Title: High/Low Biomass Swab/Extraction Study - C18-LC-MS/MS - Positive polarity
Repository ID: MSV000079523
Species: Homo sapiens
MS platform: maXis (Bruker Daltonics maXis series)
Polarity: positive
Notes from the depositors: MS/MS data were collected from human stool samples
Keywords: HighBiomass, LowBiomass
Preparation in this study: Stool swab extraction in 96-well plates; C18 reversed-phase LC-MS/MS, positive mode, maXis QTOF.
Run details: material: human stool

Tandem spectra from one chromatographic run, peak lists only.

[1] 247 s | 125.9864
75.0273 44
84.0892 37
84.9586 100
97.9880 36
107.0836 38
114.9634 47
116.9674 45
124.0486 58

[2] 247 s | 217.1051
103.0386 30
105.0323 26
133.9767 16
134.0458 9
134.9982 17
143.9954 22
147.9830 24
150.9728 16
151.9785 19
156.0297 25
156.9599 15
158.0753 17
160.9933 21
175.0801 8
176.0284 15
176.9952 13
179.0058 23
181.0412 19
183.1338 20
185.0247 19
187.9869 21
189.0789 36
193.0610 29
195.0163 21
195.0501 66
200.0093 20
204.0545 34
205.0541 33
206.7831 19
215.0231 40
217.1063 100

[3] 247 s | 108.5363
89.5065 20
96.0123 32
97.0334 40
97.5143 33
98.2184 4
98.5122 100
106.0352 27
106.3176 8

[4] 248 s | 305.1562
105.0361 43
107.0692 39
142.0220 31
145.0877 45
160.9958 35
184.0443 44
186.0077 20
188.9450 48
191.0689 26
197.0511 15
200.1078 84
201.0680 25
211.1342 43
213.0858 37
220.0697 18
224.9632 33
225.1391 27
229.0972 27
238.1066 23
239.0156 33
246.0376 52
251.8345 27
252.9431 25
254.1430 30
260.0757 49
261.1830 18
264.0053 37
264.0893 28
269.1601 18
275.9181 46
282.9304 33
288.1039 38
303.1506 23
303.1887 27
305.1574 100

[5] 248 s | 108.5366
87.0074 100
90.9475 60
96.0064 41
99.0200 9
106.0344 47

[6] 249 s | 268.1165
85.1004 61
87.0427 40
96.0648 28
97.1004 66
109.0740 100
137.0247 69
152.0814 57
172.0924 89
183.0503 76
183.0987 44
186.1107 57
186.1297 40
187.1020 91
190.9947 39
194.1121 33
194.9996 41
195.1245 43
197.8842 54
198.0571 30
199.0432 49
205.0427 48
207.0547 51
223.1032 43
226.0887 60
227.0374 40
228.0541 51
231.1450 54
241.0515 63
244.7668 31
245.0966 56
247.0896 56
263.0595 89
266.0605 28
266.0832 36
268.1193 71

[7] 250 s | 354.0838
99.1110 39
136.0744 88
160.9914 89
161.9912 53
167.0017 70
178.9983 39
181.0881 70
193.1438 81
197.0151 72
215.0521 72
216.0241 77
228.9345 64
229.0789 38
230.9091 64
233.0895 55
240.0770 53
249.0404 58
252.7849 69
257.2488 42
268.2083 78
272.8846 69
284.1622 19
285.0679 97
293.1436 66
296.0989 62
303.2092 84
307.1478 100
307.1966 69
309.1126 55
319.2475 89
323.0741 91
330.0874 58
331.2118 95
343.0020 91
343.3372 28
352.2206 47

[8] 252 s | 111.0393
79.0157 41
82.0145 39
84.0818 55
87.0056 36
88.0219 100
90.0075 40
91.0271 50
96.0083 45
97.0260 78
99.0151 98
100.0097 40
100.0236 37
100.0415 46
105.0136 44
109.0449 47

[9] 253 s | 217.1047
91.0195 30
105.0340 24
115.9760 23
124.0468 17
135.9608 21
137.0595 16
149.0612 20
157.0770 12
158.0802 16
161.0033 13
161.9887 16
163.1116 24
171.1067 10
177.1141 24
179.0114 20
181.0518 26
189.1417 16
193.1162 25
194.9440 25
195.0525 23
197.0092 19
198.1018 21
201.1468 29
204.0645 14
207.1434 20
209.8793 8
213.9631 17
215.0376 17
215.0638 22
217.1035 100

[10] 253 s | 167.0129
84.9579 100
85.9701 38
87.0445 40
105.0327 96
106.0369 44
124.0916 44
125.9866 73
127.9499 26
130.0908 43
133.0623 34
133.1036 32
143.0663 25
143.9971 31
145.0231 27
145.0470 44
146.0159 24
148.0700 47
149.0854 47
150.0751 47
151.0869 47
153.0096 57
155.0453 92
156.9350 29
157.0016 33
162.0075 27
163.0243 35

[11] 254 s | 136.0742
113.9657 13
124.0512 20
125.0408 29
126.0410 22
127.0541 2
136.0741 100

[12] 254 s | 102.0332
79.0170 24
79.9623 6
84.9591 9
88.0237 100
89.0481 3
91.0271 8
97.0277 32
100.0321 7

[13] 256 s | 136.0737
115.0457 39
117.9521 34
118.0687 35
132.0255 44
136.0737 100

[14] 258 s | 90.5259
79.0204 35
80.0441 13
88.0237 100

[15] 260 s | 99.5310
87.9688 62
88.0248 100
96.0102 77
97.0279 92

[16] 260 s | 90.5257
77.9659 29
79.0174 33
86.0199 38
87.9464 32
88.0230 100
88.1218 17
89.0106 19

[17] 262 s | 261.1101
105.0320 14
136.9223 16
143.9966 13
149.0615 12
149.0807 17
162.0116 14
163.0762 10
173.0525 21
182.9993 8
185.0464 10
186.8955 1
198.0628 18
203.0302 14
204.0277 11
221.0426 16
233.0715 13
237.0280 9
239.0525 7
243.0499 4
244.0925 12
261.1128 100

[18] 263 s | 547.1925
86.1214 14
105.0341 13
179.0032 14
209.0766 12
232.1104 10
233.0783 45
235.0761 10
273.0294 15
275.9182 13
277.0852 11
285.8440 14
286.1063 10
294.0296 11
303.1887 12
303.9578 11
315.9880 15
316.1930 9
317.0385 10
321.9319 9
337.1049 100
337.1727 14
338.1084 70
339.1145 22
354.0293 10
371.0901 9
377.1815 9
393.2104 10
405.1587 9
431.1384 10
466.9723 9
478.7445 10
482.9953 9
509.1100 10
510.0120 13
521.0128 9
526.9819 10

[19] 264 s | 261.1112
95.0853 13
101.0563 14
101.9497 15
109.0616 4
129.0295 21
143.9995 41
160.9832 10
162.0040 12
163.0152 14
178.9952 3
180.0181 27
187.1048 13
205.1197 14
218.0570 6
219.0681 8
219.0917 12
219.1211 3
221.0146 11
222.0622 14
235.1096 17
239.1293 16
254.9169 20
259.0411 12
261.1139 100

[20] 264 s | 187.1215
97.0672 33
98.1042 55
105.0300 34
118.9410 31
119.9732 34
124.0490 33
130.0886 37
142.0480 40
145.0183 28
146.0352 41
147.0509 43
152.1354 31
157.0795 28
158.0703 30
163.1152 64
163.1473 9
164.1111 35
165.9911 25
169.0817 26
172.0600 46
173.9559 41
173.9769 4
181.0332 32
182.9939 35
187.1248 100

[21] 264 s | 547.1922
104.0502 9
120.0777 9
184.0740 8
192.1422 7
233.0825 17
234.0894 16
255.0725 9
267.1622 11
305.0506 10
321.1476 8
322.6957 8
336.1913 10
337.1057 100
338.1104 32
339.9576 8
365.1318 9
372.0405 7
388.1097 14
393.1906 8
399.1502 9
403.6673 7
418.4115 7
433.9336 9
444.9697 8
452.3774 11
453.9730 8
472.9805 8
489.7828 10
491.3637 10
501.4900 8
510.0075 11
513.1778 8
513.2364 8
521.2578 8
535.0380 7
536.9896 11

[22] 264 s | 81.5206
79.0201 100
79.0564 11

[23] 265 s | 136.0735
97.9564 16
101.9476 10
124.0512 18
133.0554 12
133.9813 15
136.0730 100

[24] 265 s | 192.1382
82.0271 8
91.0531 21
97.9910 18
105.9631 9
107.9308 16
112.0677 2
118.9409 18
119.0492 54
126.9623 5
131.0199 20
131.9729 14
133.0623 16
133.0990 16
133.9237 21
136.0210 15
138.1346 16
144.9631 31
145.9871 16
149.9393 38
149.9655 21
150.0566 21
165.1084 3
167.9757 22
168.9498 7
169.9669 14
170.9715 14
174.9642 18
175.0957 22
181.1052 14
192.1407 100

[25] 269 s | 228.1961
85.0985 30
89.9434 34
93.0844 46
95.0852 99
99.0833 40
105.0320 50
109.1023 31
111.0774 36
114.0958 49
125.0986 32
135.0397 20
137.0945 38
146.0039 38
149.0599 100
149.9679 30
151.1462 32
153.0897 41
167.1405 23
169.1204 26
170.0992 39
171.1223 25
175.1431 31
179.0164 38
184.0631 38
192.0374 44
193.1549 32
195.0828 39
197.0120 38
203.9424 35
204.0616 43
210.1743 37
211.1023 33
211.1647 38
215.0288 29
216.0241 24
228.1992 50

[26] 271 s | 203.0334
84.9602 58
97.1141 6
97.9939 62
101.0602 59
101.9516 69
123.0501 57
143.9955 50
159.1243 40
160.9327 69
162.0077 100
163.0035 52
164.0983 32
174.0948 42
176.0468 64
177.9773 40
178.9552 46
180.0660 80
180.9796 37
182.0188 49
195.0134 52
201.0512 46

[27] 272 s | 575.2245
172.0938 10
184.9084 15
200.0627 13
208.9730 11
216.9134 11
226.0678 12
233.0795 14
241.1380 14
261.1123 22
262.1123 9
295.0907 11
337.1016 25
339.1102 14
355.2234 11
365.1341 100
366.1419 33
381.9806 10
409.6731 10
410.0152 12
410.0635 15
441.5038 14
480.0284 10
485.1078 13
488.9865 15
495.0901 13
500.9601 13
515.1387 11
517.1590 12
527.2574 11
531.7592 12
532.0114 14
543.7787 17
546.0250 15
552.7961 15
563.4677 13
573.5648 16

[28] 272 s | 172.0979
84.9611 35
87.0408 33
88.9562 47
89.9397 33
109.1031 35
111.0451 45
113.0951 44
114.0900 100
127.0654 34
128.1074 29
131.9353 33
131.9995 34
148.0192 31
149.9388 29
150.0176 40
152.0299 19
153.9703 26
155.9701 23
161.0689 36
166.9864 26

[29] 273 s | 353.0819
101.9516 50
115.1404 66
124.1110 38
152.0986 63
155.0750 37
160.9944 66
194.9163 35
194.9773 31
197.0148 38
198.0123 41
209.0248 42
213.0742 43
239.0954 52
249.9732 47
258.0244 53
260.0852 36
267.0591 100
269.1861 38
275.1557 31
277.1049 38
285.1149 56
295.0429 42
296.1812 25
305.0296 44
312.0384 49
313.0613 35
314.1422 42
315.1790 29
330.0469 51
331.0274 43
331.0708 64
331.2047 39
345.0229 52
346.2390 41
349.1009 42
351.2178 64

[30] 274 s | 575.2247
99.0417 15
101.0642 21
141.0002 21
150.0629 17
172.0990 17
172.1199 16
220.0874 22
229.9284 19
239.0093 15
250.0643 22
260.7365 19
261.1121 45
299.0176 17
317.1445 22
337.1054 64
338.1155 19
347.1422 26
365.1316 100
366.1343 46
382.3887 23
396.9802 20
426.1656 18
432.0551 23
459.2151 18
469.0149 16
473.1489 16
474.9020 16
485.1777 21
499.4748 16
513.7001 17
514.4123 18
524.9089 16
537.0354 18
545.5186 16
546.5081 20
552.0157 19

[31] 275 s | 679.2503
151.1120 11
207.0861 11
263.9308 14
275.9179 13
303.0362 13
332.0953 18
336.0162 14
337.1050 88
338.1146 19
338.1516 13
339.1116 16
365.1363 100
366.1414 56
368.9291 16
379.0370 13
392.9302 16
393.1588 14
400.1449 12
433.0267 18
447.1698 13
458.1123 13
481.8421 14
508.0738 16
508.4772 13
515.7524 16
526.6640 12
537.0215 12
556.7531 13
579.0104 14
583.4442 16
597.6484 15
602.0065 18
613.5837 12
624.6152 16
677.0399 12
677.5779 17

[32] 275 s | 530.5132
215.0871 41
283.0239 42
286.0993 49
294.9165 49
308.2953 43
317.8956 59
330.8393 44
337.1089 100
349.2606 46
356.1157 41
364.7138 61
373.1378 45
378.9324 45
395.4763 41
399.0070 55
400.1754 59
404.8743 49
405.0103 40
407.0013 50
407.2019 53
418.4153 53
427.0239 59
432.1377 52
433.9291 49
445.1246 46
455.0960 47
470.1135 50
471.1659 45
472.5133 51
485.3310 50
506.1620 54
510.0072 47
511.0134 54
511.2471 47
523.0839 46
528.2759 65

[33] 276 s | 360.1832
80.0548 5
105.0316 15
119.8838 3
133.0646 13
151.1120 15
160.9882 14
162.8248 13
163.0747 100
164.0773 14
195.0606 12
200.9213 9
218.0422 19
218.0715 13
227.0343 12
227.9490 21
230.8911 6
233.0835 16
239.1322 12
251.2951 5
257.1405 10
261.1058 12
290.9115 15
292.1302 11
295.0428 16
301.1046 16
301.1425 19
306.9841 12
316.1433 10
319.0984 4
320.1612 12
320.9122 11
333.2376 10
343.1899 13
346.2463 8
353.0795 13
357.1031 6

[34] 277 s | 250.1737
131.0040 9
134.0435 33
135.0860 27
136.0768 100
136.9293 37
137.0689 34
151.9760 40
153.0933 37
162.0115 25
169.0145 36
172.1017 38
179.0031 45
191.0277 33
195.0107 33
206.0290 45
210.0695 42
213.0365 20
219.1976 47
226.0260 39
230.1577 39
234.1563 13
236.0464 23
239.2277 27
250.1755 76

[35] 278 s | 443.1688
149.0587 31
159.0014 43
162.9897 23
195.0800 28
224.9839 43
227.9279 32
231.0602 37
232.9287 45
233.0787 100
234.0816 37
235.0941 39
247.0645 32
248.0624 40
264.0051 38
264.9460 30
267.0537 41
274.8918 35
287.0585 25
295.1930 36
301.0252 64
303.0396 25
311.0748 34
313.1983 37
319.1084 45
331.2190 37
333.1939 27
335.0619 35
336.2421 24
339.2419 30
342.2586 22
375.2338 31
383.2794 31
412.9026 24
418.1021 32
426.2559 23
441.1026 43

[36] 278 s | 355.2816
113.0041 14
113.0295 15
160.9856 29
184.0037 27
184.8434 11
188.7782 17
209.0448 36
212.0914 27
215.0608 29
227.0732 55
252.0741 26
253.0600 26
259.9504 36
260.9162 23
263.0401 42
282.0747 34
282.7061 13
283.8171 12
285.0611 18
285.1584 26
285.7799 5
285.9110 6
289.0696 27
295.0462 23
295.0681 15
297.6851 27
303.2023 44
313.1983 14
320.2607 23
327.1573 22
331.2155 28
334.2363 13
337.2271 24
353.0682 32
353.7260 36
355.2821 100

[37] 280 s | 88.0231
87.9856 79
88.0195 100
88.0509 83

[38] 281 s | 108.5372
77.9992 23
81.0397 70
88.0192 77
97.9938 100
98.9902 74
104.8689 78
106.0347 78

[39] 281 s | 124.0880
81.0164 7
88.0229 28
108.9618 8
113.0389 39
115.0422 31
124.0868 100

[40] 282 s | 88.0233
88.0222 100
